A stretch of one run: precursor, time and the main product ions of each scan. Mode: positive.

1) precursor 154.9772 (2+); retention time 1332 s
other peaks [0-25%]: 67.054 69.961 71.940 81.070 91.622 109.065 109.101 113.951 154.977 167.983 172.988
main peaks [25-100%]: 131.961 149.972

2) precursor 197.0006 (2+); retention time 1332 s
other peaks [0-25%]: 70.958 88.968 113.964 114.948 129.995 149.972
main peaks [25-100%]: 80.948 111.984 132.958 150.969 155.974 173.985

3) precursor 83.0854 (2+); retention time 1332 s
other peaks [0-25%]: 53.003 53.039 83.086
main peaks [25-100%]: 55.055

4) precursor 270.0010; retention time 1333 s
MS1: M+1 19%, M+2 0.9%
other peaks [0-25%]: 57.070 139.003 140.006 157.013 158.017 229.923
main peaks [25-100%]: 104.992 105.996

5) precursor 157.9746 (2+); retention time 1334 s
other peaks [0-25%]: 57.935 58.065 75.945 93.956 98.961 131.995 134.959 141.147 170.980 175.985
main peaks [25-100%]: 116.972 152.969

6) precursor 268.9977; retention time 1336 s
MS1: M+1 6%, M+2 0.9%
other peaks [0-25%]: 139.003
main peaks [25-100%]: 104.992

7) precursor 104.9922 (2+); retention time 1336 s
main peaks [25-100%]: 51.690 58.611 58.741 63.809 67.412 72.334 78.539 83.957 87.044 89.799 99.956 106.647 107.992

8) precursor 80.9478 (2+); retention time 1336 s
other peaks [0-25%]: 51.257 51.993 53.039 60.304 64.131 67.911 68.446 68.674 73.695 77.802 78.973 79.054 82.450 85.575 88.255 88.400
main peaks [25-100%]: 80.948

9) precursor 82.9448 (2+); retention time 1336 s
other peaks [0-25%]: 53.003 53.039 82.945
main peaks [25-100%]: 55.055

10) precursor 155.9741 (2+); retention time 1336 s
other peaks [0-25%]: 70.958 72.937 88.968 90.948 129.995 149.972 155.974 168.979 173.985
main peaks [25-100%]: 111.984 132.958 150.969

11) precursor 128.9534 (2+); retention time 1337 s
other peaks [0-25%]: 55.055 59.931 62.982 68.997 69.070 83.049 83.086 91.622 101.060 111.092 118.967
main peaks [25-100%]: 128.954

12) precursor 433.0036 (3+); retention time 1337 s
other peaks [0-25%]: 128.953 149.023 268.998
main peaks [25-100%]: 104.992 186.995

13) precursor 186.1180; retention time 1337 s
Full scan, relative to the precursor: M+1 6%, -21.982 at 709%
other peaks [0-25%]: 59.042 97.984
main peaks [25-100%]: 186.118

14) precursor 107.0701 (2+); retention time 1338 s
other peaks [0-25%]: 54.568 55.518 63.044 66.852 70.832 71.051 73.591 74.323 100.084 112.357
main peaks [25-100%]: 89.060

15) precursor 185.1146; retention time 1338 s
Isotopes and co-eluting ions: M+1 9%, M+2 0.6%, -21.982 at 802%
other peaks [0-25%]: 57.959 58.058 66.881 76.017 83.086 87.896 94.028 100.082 107.086 109.101 125.946 129.018
main peaks [25-100%]: 185.115

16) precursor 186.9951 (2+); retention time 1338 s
other peaks [0-25%]: 83.086 88.022
main peaks [25-100%]: 104.992

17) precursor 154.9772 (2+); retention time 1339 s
other peaks [0-25%]: 67.054 69.961 71.940 81.070 109.065 109.101 110.988 113.951 154.977 167.983 172.988
main peaks [25-100%]: 131.961 149.972

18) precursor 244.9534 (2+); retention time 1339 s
other peaks [0-25%]: 175.112
main peaks [25-100%]: 80.948 104.992

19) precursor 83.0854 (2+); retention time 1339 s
other peaks [0-25%]: 53.003 53.039 83.085
main peaks [25-100%]: 55.055

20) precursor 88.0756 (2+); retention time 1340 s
other peaks [0-25%]: 56.050 60.045 70.065 72.998
main peaks [25-100%]: 88.076

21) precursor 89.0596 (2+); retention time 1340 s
other peaks [0-25%]: 50.257 54.716 58.029 62.353 64.525 65.486 66.903 72.044 73.386 77.694 99.911
main peaks [25-100%]: 89.060

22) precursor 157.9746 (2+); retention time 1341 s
other peaks [0-25%]: 57.935 58.065 75.945 93.956 98.961 131.995 134.959 141.147 170.980 175.985
main peaks [25-100%]: 116.972 152.969

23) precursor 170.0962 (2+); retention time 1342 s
other peaks [0-25%]: 59.061 68.049 70.065 92.049 93.057 112.076
main peaks [25-100%]: 111.092 170.096

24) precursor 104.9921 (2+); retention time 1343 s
main peaks [25-100%]: 50.368 52.138 64.393 65.897 72.308 89.558 91.328 97.779 102.993 113.563 115.079 115.414 121.115

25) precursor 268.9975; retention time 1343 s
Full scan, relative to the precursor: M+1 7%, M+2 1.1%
main peaks [25-100%]: 104.992

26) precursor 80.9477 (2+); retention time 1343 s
other peaks [0-25%]: 52.940 53.442 61.532 61.651 63.017 72.251 77.329 79.054 85.433 85.491 88.697
main peaks [25-100%]: 80.948

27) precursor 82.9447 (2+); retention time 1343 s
other peaks [0-25%]: 53.039 91.622
main peaks [25-100%]: 55.055 82.945

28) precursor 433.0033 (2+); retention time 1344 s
other peaks [0-25%]: 57.070 71.086 80.948 82.945 85.101 128.953 149.023 186.995
main peaks [25-100%]: 104.992

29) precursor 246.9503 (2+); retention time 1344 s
other peaks [0-25%]: 80.948
main peaks [25-100%]: 82.945 104.992

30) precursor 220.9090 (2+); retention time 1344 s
other peaks [0-25%]: 104.992
main peaks [25-100%]: 80.948

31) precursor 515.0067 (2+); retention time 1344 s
other peaks [0-25%]: 91.622 128.953 268.998
main peaks [25-100%]: 104.992 186.995

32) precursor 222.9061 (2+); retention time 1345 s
other peaks [0-25%]: 54.128 57.214 72.281 74.889 87.997 95.646 104.992 107.086 111.081 130.119 168.169 189.097 191.867 195.081 200.435 202.815 237.915 239.652
main peaks [25-100%]: 80.948 82.945 164.921 225.043

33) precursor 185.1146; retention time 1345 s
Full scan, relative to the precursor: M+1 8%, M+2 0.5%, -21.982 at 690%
other peaks [0-25%]: 53.772 56.650 63.569 83.815 85.821 114.316 131.592 144.930 148.375 160.547
main peaks [25-100%]: 185.115

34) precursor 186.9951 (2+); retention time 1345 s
other peaks [0-25%]: 83.086
main peaks [25-100%]: 88.021 104.992

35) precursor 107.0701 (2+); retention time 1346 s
other peaks [0-25%]: 51.528 51.991 52.965 63.044 64.041 70.368 77.164 87.241 91.054 101.924 107.070 117.183 117.432
main peaks [25-100%]: 89.060

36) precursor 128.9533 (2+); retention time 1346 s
other peaks [0-25%]: 55.055 59.930 62.982 68.997 69.070 83.049 83.085 111.080 112.112 118.967
main peaks [25-100%]: 128.954

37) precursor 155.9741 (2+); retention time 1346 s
other peaks [0-25%]: 58.065 72.937 88.968 90.948 113.964 114.948 129.995 149.972 155.974 168.979 173.985
main peaks [25-100%]: 70.958 111.984 132.958 150.969

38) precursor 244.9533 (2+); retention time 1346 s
other peaks [0-25%]: 119.086 145.101 157.101 161.096 161.132 171.117 175.112 185.133 209.132 227.143
main peaks [25-100%]: 80.948 104.992

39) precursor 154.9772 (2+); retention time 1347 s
other peaks [0-25%]: 54.938 67.054 69.961 71.940 81.070 95.085 109.101 110.988 113.951 154.977 167.983 172.988
main peaks [25-100%]: 131.961 149.972

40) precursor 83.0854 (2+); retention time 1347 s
other peaks [0-25%]: 53.003 53.039 83.086
main peaks [25-100%]: 55.055

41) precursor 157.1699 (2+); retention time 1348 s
other peaks [0-25%]: 62.982 68.997 83.085 84.081 111.008 115.964 139.003 150.969
main peaks [25-100%]: 58.065 140.143 157.170

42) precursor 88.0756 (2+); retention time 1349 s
other peaks [0-25%]: 56.050 60.045 70.065 72.998
main peaks [25-100%]: 88.076

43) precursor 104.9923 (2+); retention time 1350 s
main peaks [25-100%]: 52.844 57.350 59.582 62.906 65.413 74.550 78.060 78.877 80.314 85.256 87.044 87.898 88.128 95.693 100.422 108.124 111.643 123.539

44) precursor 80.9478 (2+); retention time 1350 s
other peaks [0-25%]: 52.945 53.039 54.247 54.459 54.957 56.336 57.846 59.956 60.084 61.769 64.757 74.472 91.621 96.871 98.132
main peaks [25-100%]: 79.054 80.948

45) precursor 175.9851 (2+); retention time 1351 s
other peaks [0-25%]: 57.935 75.945 98.961 133.975 134.959 151.985 157.975 170.980
main peaks [25-100%]: 116.972 131.995 152.969 175.985

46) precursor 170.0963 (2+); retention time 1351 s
other peaks [0-25%]: 59.061 68.050 70.065 92.049 93.057 112.076
main peaks [25-100%]: 111.092 170.096

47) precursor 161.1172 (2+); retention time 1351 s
other peaks [0-25%]: 57.070 60.931 64.141 81.501 81.810 91.621 96.689 105.070 113.097 119.086 119.970 133.065 133.101 137.954 154.965 155.965 165.406 169.807 174.821
main peaks [25-100%]: 87.044 118.967 119.967

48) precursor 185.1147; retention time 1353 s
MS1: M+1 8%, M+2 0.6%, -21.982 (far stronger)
other peaks [0-25%]: 109.065 109.101 112.076 121.101 123.117 129.018 181.200
main peaks [25-100%]: 185.115

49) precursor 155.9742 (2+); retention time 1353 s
other peaks [0-25%]: 58.065 72.937 88.968 90.948 114.948 129.995 131.961 149.972 155.974 168.979 173.985
main peaks [25-100%]: 70.958 111.984 132.958 150.969

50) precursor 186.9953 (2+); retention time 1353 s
other peaks [0-25%]: 67.054 83.086 109.101 142.068
main peaks [25-100%]: 88.022 104.992

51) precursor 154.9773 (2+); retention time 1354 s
other peaks [0-25%]: 55.055 67.054 69.961 71.940 109.101 113.951 154.977 167.983 172.988
main peaks [25-100%]: 131.961 149.972

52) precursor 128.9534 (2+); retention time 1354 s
other peaks [0-25%]: 55.055 59.049 59.930 61.522 62.982 68.710 68.997 69.070 70.637 79.983 80.330 82.205 83.049 83.085 101.060 111.044 111.081 111.092 118.967 124.934 138.671
main peaks [25-100%]: 128.954

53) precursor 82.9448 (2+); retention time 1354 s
other peaks [0-25%]: 53.003 53.039 82.945
main peaks [25-100%]: 55.055

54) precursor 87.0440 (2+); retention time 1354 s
other peaks [0-25%]: 53.002 54.567 55.881 56.444 59.049 63.726 67.007 68.698 68.815 69.034 70.065 78.895 81.581 82.319 85.321 95.821 99.177 99.761
main peaks [25-100%]: 87.044

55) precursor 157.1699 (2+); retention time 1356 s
other peaks [0-25%]: 55.055 62.982 68.997 74.938 84.081 111.008 115.964 133.975 139.003 150.969 151.972
main peaks [25-100%]: 58.065 140.143 157.170

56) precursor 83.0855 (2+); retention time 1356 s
other peaks [0-25%]: 53.002 53.039 83.086
main peaks [25-100%]: 55.055

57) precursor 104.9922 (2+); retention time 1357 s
main peaks [25-100%]: 53.232 55.194 67.144 67.925 95.049 98.897 100.385 115.033 118.071

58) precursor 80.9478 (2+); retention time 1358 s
other peaks [0-25%]: 53.039 56.288 60.597 62.150 62.821 74.468 91.623 93.623 95.049 95.862 97.887
main peaks [25-100%]: 79.054 80.948

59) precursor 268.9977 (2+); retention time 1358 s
other peaks [0-25%]: 57.070 111.008 157.013
main peaks [25-100%]: 104.992 139.003

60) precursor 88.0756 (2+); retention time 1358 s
other peaks [0-25%]: 60.045 70.065 72.998 91.621
main peaks [25-100%]: 88.076

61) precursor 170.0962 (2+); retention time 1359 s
other peaks [0-25%]: 59.061 68.050 70.065 92.049 93.057 111.092
main peaks [25-100%]: 170.096

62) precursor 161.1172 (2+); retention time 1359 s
other peaks [0-25%]: 57.070 58.740 59.049 62.453 63.726 93.068 96.952 96.995 102.224 105.070 109.278 119.086 119.971 121.680 126.991 154.965 155.965 155.969
main peaks [25-100%]: 87.044 118.967 119.967 133.065

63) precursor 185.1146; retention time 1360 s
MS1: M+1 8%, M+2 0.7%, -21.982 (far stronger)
other peaks [0-25%]: 68.997 69.070 93.070 97.065 101.112 106.022 112.076 121.101 123.117 125.096 129.018 139.111 149.096 149.133 182.155
main peaks [25-100%]: 185.115

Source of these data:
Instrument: Thermo Exactive Plus Orbitrap
Run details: method: HILIC, positive mode; run type: blank
Study: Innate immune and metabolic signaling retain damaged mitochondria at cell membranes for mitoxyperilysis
